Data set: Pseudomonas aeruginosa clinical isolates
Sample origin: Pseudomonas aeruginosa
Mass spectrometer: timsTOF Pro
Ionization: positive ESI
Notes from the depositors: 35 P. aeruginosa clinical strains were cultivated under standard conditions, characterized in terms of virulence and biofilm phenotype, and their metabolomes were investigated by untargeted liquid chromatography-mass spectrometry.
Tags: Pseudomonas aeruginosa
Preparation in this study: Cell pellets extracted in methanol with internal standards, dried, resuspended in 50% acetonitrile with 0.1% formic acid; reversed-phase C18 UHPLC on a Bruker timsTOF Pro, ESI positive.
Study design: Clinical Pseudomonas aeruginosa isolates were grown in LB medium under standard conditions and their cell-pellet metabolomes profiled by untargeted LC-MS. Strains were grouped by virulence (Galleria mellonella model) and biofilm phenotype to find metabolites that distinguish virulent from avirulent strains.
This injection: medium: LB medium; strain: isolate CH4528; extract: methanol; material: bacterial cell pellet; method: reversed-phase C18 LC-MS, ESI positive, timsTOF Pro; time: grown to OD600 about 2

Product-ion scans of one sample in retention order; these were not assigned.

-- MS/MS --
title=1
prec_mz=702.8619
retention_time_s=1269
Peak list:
59.059 564
81.031 344
90.977 3054
91.980 564
111.047 564
121.103 417
125.069 307
156.956 798
158.965 479
159.968 380
161.019 479
164.007 417
164.924 442
170.967 331
184.984 319
226.951 10000
227.959 270
232.891 319
240.090 282
241.080 380
267.000 307
281.028 417
284.911 577
292.934 613
293.931 282
294.939 1178
300.070 282
301.099 319
360.918 294
362.930 724
388.267 294
401.194 282
563.505 736
584.401 307
614.368 331
700.474 319

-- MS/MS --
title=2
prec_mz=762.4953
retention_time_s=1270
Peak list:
82.944 545
90.976 2181
124.937 4521
135.003 332
142.951 492
167.979 1144
168.983 399
172.927 465
174.964 386
175.132 452
181.964 279
182.980 891
184.075 425
216.922 372
218.942 465
224.939 465
226.034 412
226.950 1769
226.969 532
263.953 412
292.932 705
294.938 492
302.216 306
345.194 399
351.188 332
352.898 612
545.368 465
576.502 293
577.553 319
587.854 545
601.471 532
683.791 465
690.800 332
693.473 319
730.460 518
762.496 10000

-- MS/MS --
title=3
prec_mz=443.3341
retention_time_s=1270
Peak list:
90.977 1777
102.077 851
121.089 454
151.147 662
156.953 529
163.078 964
164.921 454
170.967 378
172.928 983
173.028 359
173.076 586
197.124 302
202.089 586
242.925 378
244.128 548
260.143 813
269.083 321
341.016 605
424.363 492
441.352 302
443.335 10000

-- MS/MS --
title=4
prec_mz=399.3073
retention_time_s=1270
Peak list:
81.018 2145
108.044 421
120.045 762
136.069 662
165.109 801
174.128 541
194.115 1102
236.162 762
245.229 321
248.067 742
322.337 481
399.309 10000

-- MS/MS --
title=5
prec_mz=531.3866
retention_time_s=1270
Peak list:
90.977 1100
133.095 646
158.966 1196
190.169 789
212.148 1077
226.953 622
227.161 670
232.111 454
250.165 814
362.930 407
374.289 359
400.270 359
529.400 383
529.463 431
531.388 10000

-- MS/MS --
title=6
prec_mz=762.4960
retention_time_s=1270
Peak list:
80.946 566
90.978 1761
124.075 456
124.937 3711
142.947 424
156.957 424
158.964 550
167.981 818
174.125 393
176.991 550
185.076 472
185.990 472
216.923 2343
218.880 424
218.921 629
226.952 3208
227.954 362
267.061 487
282.896 629
286.909 409
294.936 629
299.183 440
360.987 472
437.206 896
480.243 424
488.863 440
506.262 692
519.476 440
556.861 440
602.502 393
661.648 472
670.148 535
699.983 424
728.491 786
760.664 440
762.499 10000

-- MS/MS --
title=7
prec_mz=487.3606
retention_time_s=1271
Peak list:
59.059 617
80.947 1552
90.978 670
102.074 494
150.089 635
156.956 617
158.965 1094
164.051 529
168.987 459
173.080 635
176.141 706
194.116 564
200.952 441
216.924 1041
224.954 335
226.937 635
226.952 970
262.156 494
265.184 335
314.188 423
334.253 494
374.288 441
445.294 300
485.322 265
487.360 10000

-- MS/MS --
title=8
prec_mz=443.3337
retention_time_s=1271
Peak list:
101.071 842
136.946 1554
154.132 777
172.927 1489
199.136 1165
210.914 809
232.111 1003
260.057 550
443.335 10000

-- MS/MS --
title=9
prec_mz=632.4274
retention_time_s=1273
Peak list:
59.061 453
90.977 1479
96.927 238
115.075 410
119.084 238
132.004 227
144.084 378
156.955 1825
189.098 216
190.127 227
207.033 324
210.109 389
226.952 2214
234.895 281
265.102 302
283.044 248
290.929 259
292.933 950
293.182 238
294.938 508
330.244 313
374.092 356
381.101 335
391.252 238
411.269 345
427.901 345
497.236 281
527.355 335
558.311 227
578.336 367
582.505 270
589.455 302
601.274 238
602.362 259
630.597 572
632.426 10000

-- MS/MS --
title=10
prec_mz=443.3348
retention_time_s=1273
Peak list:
140.032 1198
170.967 958
172.926 659
198.127 748
235.147 509
242.925 778
249.016 928
258.089 958
275.122 509
307.118 449
343.228 898
368.240 1048
384.341 1407
386.196 479
441.424 778
443.334 10000

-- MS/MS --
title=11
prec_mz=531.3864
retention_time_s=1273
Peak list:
90.976 773
101.070 645
121.100 405
132.985 313
136.111 461
158.965 331
174.089 700
195.108 589
196.110 681
204.085 387
226.951 608
229.157 571
230.164 737
254.192 626
262.164 442
300.903 552
329.241 645
337.279 479
376.302 497
422.376 368
503.282 534
513.381 442
529.402 516
529.423 589
531.388 10000

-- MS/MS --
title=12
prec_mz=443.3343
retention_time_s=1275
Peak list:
101.069 709
134.095 660
156.956 587
158.966 538
170.973 464
174.127 709
221.120 416
261.131 440
263.238 807
301.161 367
304.204 978
401.181 636
443.335 10000

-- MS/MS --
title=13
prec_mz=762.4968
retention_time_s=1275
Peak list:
55.054 412
80.945 372
82.944 505
90.977 1609
91.980 306
119.087 492
124.939 1782
162.942 279
167.981 958
171.106 319
177.111 306
188.063 598
216.922 931
218.932 239
226.024 439
226.952 2952
232.090 439
251.181 386
280.056 505
294.944 279
327.227 293
356.192 346
363.286 266
371.163 306
415.220 306
422.881 293
448.025 545
466.794 226
480.250 452
480.833 239
484.276 346
506.259 239
602.424 306
719.472 319
749.408 239
762.497 10000

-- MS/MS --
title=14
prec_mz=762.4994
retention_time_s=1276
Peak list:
80.948 541
90.976 1606
101.071 525
124.938 3540
128.953 1033
133.085 574
137.058 525
140.067 443
156.955 2000
158.964 1180
162.097 459
167.980 2903
167.993 410
169.982 492
176.988 525
178.997 508
182.976 443
188.106 541
216.921 705
224.945 393
226.954 1968
227.090 574
242.930 574
352.894 770
367.116 393
415.220 492
431.127 508
433.316 443
505.972 377
507.249 557
548.520 377
644.383 459
656.378 426
656.425 426
728.495 574
762.496 10000

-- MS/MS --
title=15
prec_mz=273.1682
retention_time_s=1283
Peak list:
80.949 1357
130.064 964
156.174 750
261.149 928
273.168 10000

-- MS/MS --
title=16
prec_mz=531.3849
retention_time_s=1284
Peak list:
64.978 2888
90.977 1522
105.034 472
144.083 787
146.096 604
158.096 1312
159.106 1050
188.139 525
190.067 735
199.072 630
199.132 735
219.212 577
220.114 604
226.956 945
231.137 866
236.135 1024
247.133 735
258.900 682
261.073 682
266.872 656
290.948 499
346.255 1076
389.845 761
418.361 394
486.409 551
502.440 499
529.416 735
531.386 10000

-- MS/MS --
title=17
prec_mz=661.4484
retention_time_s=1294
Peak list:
80.948 235
82.946 643
85.103 721
90.977 1019
99.082 1035
101.070 564
135.081 549
142.938 266
164.919 596
174.129 376
180.893 611
184.987 721
192.098 753
226.951 470
227.957 407
285.165 549
320.965 1395
387.237 219
388.946 768
409.774 674
430.914 313
457.956 360
460.281 345
464.075 423
487.322 533
614.372 298
632.442 313
659.612 423
659.628 454
661.446 10000

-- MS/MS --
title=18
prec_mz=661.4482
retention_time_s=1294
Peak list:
83.086 339
90.976 414
107.964 314
115.079 364
121.016 628
122.070 440
142.938 503
156.953 414
157.124 465
174.126 515
179.003 364
184.988 239
210.115 628
211.094 226
219.931 289
252.972 503
276.984 302
350.282 339
351.003 477
371.214 264
379.174 414
389.954 414
408.217 264
456.935 616
458.836 314
481.278 377
519.389 377
556.891 314
562.322 302
621.419 477
638.728 515
640.928 364
644.866 251
659.412 339
659.633 641
661.448 10000

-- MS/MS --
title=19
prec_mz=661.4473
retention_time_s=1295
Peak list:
80.947 299
81.031 448
101.071 386
120.986 399
125.120 311
140.959 448
152.085 361
157.121 386
162.047 262
164.920 585
165.118 374
184.986 784
199.115 374
216.168 224
252.973 1071
287.157 299
297.204 386
320.964 448
350.901 411
355.212 299
390.942 448
402.825 423
455.938 361
460.282 461
463.252 286
486.865 423
488.867 349
516.347 237
572.334 299
580.146 224
644.579 423
659.515 199
661.450 10000

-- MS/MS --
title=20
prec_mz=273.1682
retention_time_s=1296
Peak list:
70.066 794
93.059 1059
101.070 957
107.085 631
163.112 448
180.089 876
182.118 631
204.056 957
214.091 794
273.169 10000

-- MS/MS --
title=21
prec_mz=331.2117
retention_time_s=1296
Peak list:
128.955 871
139.110 1141
150.064 1171
158.096 1382
170.107 871
184.991 1321
194.113 540
213.059 1171
216.094 571
245.109 1021
261.147 601
286.135 1141
295.189 1051
300.157 961
316.197 871
331.210 10000

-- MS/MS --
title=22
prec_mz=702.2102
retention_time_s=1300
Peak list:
73.046 3113
74.047 501
90.976 4275
147.067 1428
149.045 1055
150.043 490
156.956 1077
158.964 1940
207.032 3477
208.031 789
223.062 2888
224.063 661
225.043 1439
225.066 928
226.044 1130
226.952 10000
265.020 1674
266.022 586
267.000 1279
277.994 490
281.052 1930
282.051 970
283.051 576
292.929 1259
294.940 810
297.082 555
299.078 565
341.019 928
355.069 3987
356.071 981
359.032 576
362.931 1385
371.105 1599
372.104 522
429.092 1226
700.674 757

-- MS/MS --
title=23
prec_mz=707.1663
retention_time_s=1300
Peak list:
73.047 402
74.049 180
90.977 334
96.920 274
107.971 195
147.065 161
150.049 105
152.043 139
200.952 120
205.045 124
208.039 120
209.030 263
223.066 214
224.942 105
225.029 139
225.045 109
225.062 146
242.925 300
270.976 135
284.062 105
298.088 158
342.018 165
355.068 180
357.067 139
358.072 150
373.105 184
421.908 131
432.084 180
436.403 131
448.114 146
534.335 154
573.328 113
667.570 124
705.465 105
705.620 158
707.165 10000

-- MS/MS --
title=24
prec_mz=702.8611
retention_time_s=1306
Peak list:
55.055 424
73.046 975
90.976 6572
91.985 413
101.072 619
142.938 528
156.955 1376
158.968 929
177.111 333
207.032 1169
214.156 367
223.063 528
224.065 333
224.941 539
225.064 356
225.226 390
226.951 10000
228.955 665
268.007 447
281.052 1365
283.030 344
294.935 539
297.084 378
298.029 516
355.072 1331
356.074 390
357.066 424
358.973 321
362.912 333
362.928 941
371.108 551
394.348 344
503.322 321
563.503 504
611.347 413
647.443 367

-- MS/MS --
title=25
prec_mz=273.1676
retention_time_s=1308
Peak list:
77.038 561
82.944 1221
118.976 1254
137.096 1815
159.067 1486
174.133 1089
181.101 1716
183.139 825
273.169 10000

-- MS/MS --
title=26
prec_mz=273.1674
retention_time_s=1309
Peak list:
105.070 661
144.042 854
159.069 661
190.122 551
206.897 551
273.168 10000

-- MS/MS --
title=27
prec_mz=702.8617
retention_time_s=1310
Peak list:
73.046 692
90.064 1191
90.977 6040
108.081 870
133.012 580
156.956 676
158.964 822
174.127 660
207.032 2996
213.148 547
214.160 403
223.063 419
224.939 1063
226.953 10000
227.955 644
255.156 419
263.142 741
265.184 692
266.999 515
281.050 547
282.052 435
292.934 741
294.982 564
296.192 435
339.187 467
344.972 531
355.076 531
356.071 467
356.962 403
360.918 596
362.926 2367
371.098 773
419.232 596
428.903 419
445.126 419
497.914 467

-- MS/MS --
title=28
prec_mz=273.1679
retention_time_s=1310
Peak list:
113.100 863
120.043 600
159.071 576
194.096 384
197.082 959
227.076 623
273.169 10000

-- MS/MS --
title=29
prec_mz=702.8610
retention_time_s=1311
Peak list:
45.033 557
64.978 462
73.048 557
85.064 389
90.977 5537
98.096 294
117.069 347
133.088 284
147.063 326
149.045 536
156.954 1418
158.129 284
158.965 1660
173.107 504
174.096 336
174.129 368
177.067 525
194.118 399
207.033 462
224.939 294
225.040 294
226.951 10000
227.163 263
250.167 284
294.940 693
297.074 336
331.214 483
362.924 609
373.094 273
450.296 273
496.925 326
503.304 378
563.504 683
592.858 441
670.964 263
700.674 483

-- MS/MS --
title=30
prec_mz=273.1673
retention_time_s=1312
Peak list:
93.070 1191
137.133 803
172.983 693
174.103 471
273.168 10000

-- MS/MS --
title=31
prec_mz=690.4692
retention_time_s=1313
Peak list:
80.948 1135
90.977 1135
99.080 528
101.073 501
156.954 752
158.952 356
158.968 317
167.075 409
189.100 422
200.203 277
224.944 765
226.954 1214
282.899 317
292.930 963
320.961 409
329.183 422
331.208 422
332.219 554
362.928 317
418.964 290
420.884 554
486.859 422
487.322 356
508.931 343
515.317 515
523.261 290
566.488 330
604.350 409
618.364 356
619.373 330
621.423 356
623.154 369
651.492 317
688.472 303
688.668 634
690.467 10000

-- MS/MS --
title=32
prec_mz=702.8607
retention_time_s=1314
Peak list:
57.070 709
81.069 380
90.978 4502
91.980 329
95.086 296
101.074 321
117.091 329
129.986 296
134.100 321
142.940 540
145.093 304
156.955 312
157.087 380
158.949 380
158.966 1453
172.112 262
224.944 887
226.952 10000
227.955 878
265.023 270
268.998 262
292.932 1351
294.941 321
355.076 524
362.917 355
362.934 616
362.996 262
424.013 321
429.286 262
430.297 329
446.921 253
447.809 253
502.351 279
564.495 270
634.879 270
700.680 253

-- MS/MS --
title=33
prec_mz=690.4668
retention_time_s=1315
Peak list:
69.069 345
71.981 192
88.982 259
90.977 1842
101.072 528
156.953 365
157.954 173
158.964 298
216.923 854
224.940 317
226.950 921
230.932 211
283.034 240
292.927 240
311.187 355
323.152 163
350.892 278
352.900 317
352.983 221
419.247 259
420.887 298
441.339 240
488.240 230
493.350 173
551.507 269
556.169 211
619.380 192
628.440 298
641.932 259
662.119 317
665.392 249
688.508 221
688.574 192
688.657 384
690.466 10000

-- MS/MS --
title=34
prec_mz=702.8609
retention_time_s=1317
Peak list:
73.045 484
74.048 515
78.978 363
87.043 343
89.061 252
90.977 4067
106.950 343
133.084 273
156.955 2250
158.964 2008
174.127 545
184.979 343
207.033 363
223.066 626
224.942 404
226.951 10000
227.957 595
228.955 232
245.121 283
274.159 323
275.155 242
292.929 2039
355.068 363
362.928 1564
371.253 363
372.105 252
430.916 454
433.359 262
531.372 323
548.517 343
563.498 343
596.133 262
633.458 242
700.672 414
700.812 323
701.015 454

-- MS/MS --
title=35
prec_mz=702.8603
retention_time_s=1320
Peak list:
73.044 391
90.976 4834
92.980 420
96.921 449
98.096 579
151.025 492
155.105 521
156.956 753
158.963 2185
179.000 391
184.983 521
193.980 405
196.111 463
198.133 1057
199.135 449
205.080 622
223.065 622
224.945 507
226.952 10000
265.167 579
282.048 564
283.118 463
294.935 709
321.244 536
339.288 579
350.276 478
355.072 622
361.045 579
362.924 2720
370.257 405
406.346 405
421.225 405
431.094 550
452.424 391
498.414 550
700.677 999

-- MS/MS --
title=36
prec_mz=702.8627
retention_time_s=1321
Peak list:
73.046 789
81.070 502
89.058 516
90.977 6343
128.951 516
133.100 488
142.023 430
142.940 430
156.954 1262
158.965 1893
197.115 445
199.132 732
207.035 904
226.952 10000
227.954 688
228.960 588
250.157 574
265.021 373
267.001 373
273.103 588
292.937 545
309.240 502
341.014 660
343.022 416
352.206 459
355.070 516
360.914 660
362.928 1349
363.930 387
389.221 373
428.906 387
430.912 674
445.907 445
602.543 402
700.574 574
700.672 459

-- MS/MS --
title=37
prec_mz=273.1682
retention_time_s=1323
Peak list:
174.126 1254
230.149 862
273.168 10000

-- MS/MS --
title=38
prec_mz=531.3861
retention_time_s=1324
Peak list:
59.060 531
64.978 344
71.085 301
73.029 430
81.069 531
89.062 301
90.978 832
101.071 502
118.067 387
132.988 387
148.112 531
156.953 344
158.962 459
180.091 473
258.227 359
274.107 445
292.216 416
301.164 373
340.216 445
345.141 416
350.290 359
376.295 287
384.269 273
406.349 316
418.420 631
432.315 445
526.489 287
528.378 373
529.458 287
531.386 10000

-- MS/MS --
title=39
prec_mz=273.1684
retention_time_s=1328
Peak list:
58.065 1040
132.988 734
147.002 856
156.956 1040
175.131 1376
176.082 612
183.099 948
213.125 1560
273.169 10000

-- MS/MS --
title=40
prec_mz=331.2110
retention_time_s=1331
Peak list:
76.039 840
96.088 927
98.983 1272
106.065 410
108.092 582
194.117 603
205.105 474
208.112 517
243.121 517
247.103 646
258.134 496
271.116 474
284.131 754
285.136 668
286.144 1315
299.152 1573
301.173 1142
315.186 388
323.696 884
331.211 10000
